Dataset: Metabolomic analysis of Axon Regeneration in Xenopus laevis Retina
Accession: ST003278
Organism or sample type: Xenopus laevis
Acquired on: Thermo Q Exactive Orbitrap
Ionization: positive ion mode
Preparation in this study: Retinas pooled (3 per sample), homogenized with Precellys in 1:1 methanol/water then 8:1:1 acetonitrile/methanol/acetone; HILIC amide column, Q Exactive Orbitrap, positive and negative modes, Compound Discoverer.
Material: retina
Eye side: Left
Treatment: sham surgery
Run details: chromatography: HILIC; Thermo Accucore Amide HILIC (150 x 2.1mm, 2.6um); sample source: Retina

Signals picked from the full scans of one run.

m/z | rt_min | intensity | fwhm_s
214.1812 | 3.12 | 1.8e5 | 4
654.3962 | 3.12 | 1.8e5 | 5
321.1302 | 3.12 | 1.7e5 | 3
698.4224 | 3.12 | 1.7e5 | 5
215.1249 | 3.12 | 1.6e5 | 4
250.1040 | 3.12 | 1.6e5 | 5
210.1345 | 3.12 | 1.6e5 | 5
244.2266 | 3.12 | 1.6e5 | 6
222.1847 | 3.12 | 1.6e5 | 5
242.1169 | 3.12 | 1.6e5 | 5
272.2940 | 3.12 | 1.6e5 | 5
313.1977 | 3.12 | 1.6e5 | 4
371.0913 | 3.12 | 1.5e5 | 5
129.1385 | 3.12 | 1.5e5 | 3
158.1537 | 3.12 | 1.5e5 | 5
334.2861 | 3.12 | 1.5e5 | 5
453.2084 | 3.12 | 1.4e5 | 4
282.1905 | 3.12 | 1.4e5 | 5
180.0587 | 3.12 | 1.4e5 | 5
211.1800 | 3.12 | 1.4e5 | 4
257.1641 | 3.12 | 1.4e5 | 5
213.1956 | 3.12 | 1.4e5 | 4
254.1532 | 3.12 | 1.4e5 | 5
685.3908 | 3.12 | 1.4e5 | 5
207.1851 | 3.12 | 1.4e5 | 5
82.0530 | 3.12 | 1.4e5 | 5
537.3384 | 3.12 | 1.3e5 | 5
133.0759 | 3.12 | 1.3e5 | 4
200.2369 | 3.12 | 1.3e5 | 5
796.5396 | 3.12 | 1.3e5 | 5
172.1692 | 3.12 | 1.2e5 | 3
372.2582 | 3.12 | 1.2e5 | 4
193.1696 | 3.12 | 1.2e5 | 5
185.1645 | 3.12 | 1.2e5 | 5
143.1177 | 3.12 | 1.2e5 | 4
191.1539 | 3.12 | 1.2e5 | 4
90.0918 | 3.12 | 1.2e5 | 5
331.2081 | 3.12 | 1.2e5 | 4
376.3564 | 3.12 | 1.2e5 | 4
247.1435 | 3.12 | 1.2e5 | 5
223.1799 | 3.12 | 1.2e5 | 5
202.1797 | 3.12 | 1.2e5 | 5
631.2992 | 3.12 | 1.2e5 | 5
234.1847 | 3.12 | 1.1e5 | 5
122.0964 | 3.12 | 1.1e5 | 7
197.2009 | 3.12 | 1.1e5 | 5
239.1483 | 3.12 | 1.1e5 | 4
240.1377 | 3.12 | 1.1e5 | 4
87.0920 | 3.22 | 2.8e5 | 4
79.9902 | 3.22 | 2.5e5 | 6
284.3268 | 3.22 | 1.7e5 | 7
102.0916 | 3.24 | 1.2e6 | 6
88.1125 | 3.24 | 3.1e5 | 5
113.1075 | 3.27 | 1.2e6 | 4
233.2008 | 3.27 | 1.1e6 | 4
360.3614 | 3.27 | 1.0e6 | 7
195.1489 | 3.27 | 9.9e5 | 4
318.2913 | 3.27 | 9.3e5 | 6
182.1033 | 3.27 | 9.1e5 | 6
114.0663 | 3.27 | 9.1e5 | 4
125.1073 | 3.27 | 8.1e5 | 4
209.1644 | 3.27 | 7.8e5 | 4
214.1812 | 3.27 | 7.1e5 | 4
166.0721 | 3.27 | 6.9e5 | 4
282.3150 | 3.27 | 6.8e5 | 4
878.5667 | 3.27 | 6.4e5 | 13
243.1487 | 3.27 | 6.3e5 | 4
130.1589 | 3.27 | 6.0e5 | 4
228.2682 | 3.27 | 5.7e5 | 4
263.0883 | 3.27 | 5.6e5 | 4
212.1430 | 3.27 | 5.6e5 | 4
198.1274 | 3.27 | 5.4e5 | 4
139.1228 | 3.27 | 5.3e5 | 4
272.1849 | 3.27 | 5.1e5 | 6
346.3094 | 3.27 | 5.1e5 | 7
186.1485 | 3.27 | 4.9e5 | 4
194.1536 | 3.27 | 4.8e5 | 4
169.1696 | 3.27 | 4.7e5 | 4
348.2094 | 3.27 | 4.6e5 | 7
353.1442 | 3.27 | 4.2e5 | 7
344.2269 | 3.27 | 4.1e5 | 7
227.1538 | 3.27 | 4.1e5 | 4
118.1227 | 3.27 | 4.1e5 | 4
118.0863 | 3.27 | 3.9e5 | 4
388.2528 | 3.27 | 3.9e5 | 7
81.0452 | 3.27 | 3.9e5 | 8
189.1383 | 3.27 | 3.8e5 | 4
182.1900 | 3.27 | 3.8e5 | 6
300.2009 | 3.27 | 3.7e5 | 7
217.1043 | 3.27 | 3.6e5 | 4
154.0720 | 3.27 | 3.6e5 | 6
228.1014 | 3.27 | 3.5e5 | 4
196.2056 | 3.27 | 3.5e5 | 4
576.4089 | 3.27 | 3.2e5 | 7
326.3772 | 3.27 | 3.2e5 | 6
414.3356 | 3.27 | 3.1e5 | 4
229.1331 | 3.27 | 3.1e5 | 4
270.1845 | 3.27 | 3.1e5 | 4
337.2396 | 3.27 | 3.0e5 | 7
318.2783 | 3.27 | 3.0e5 | 7
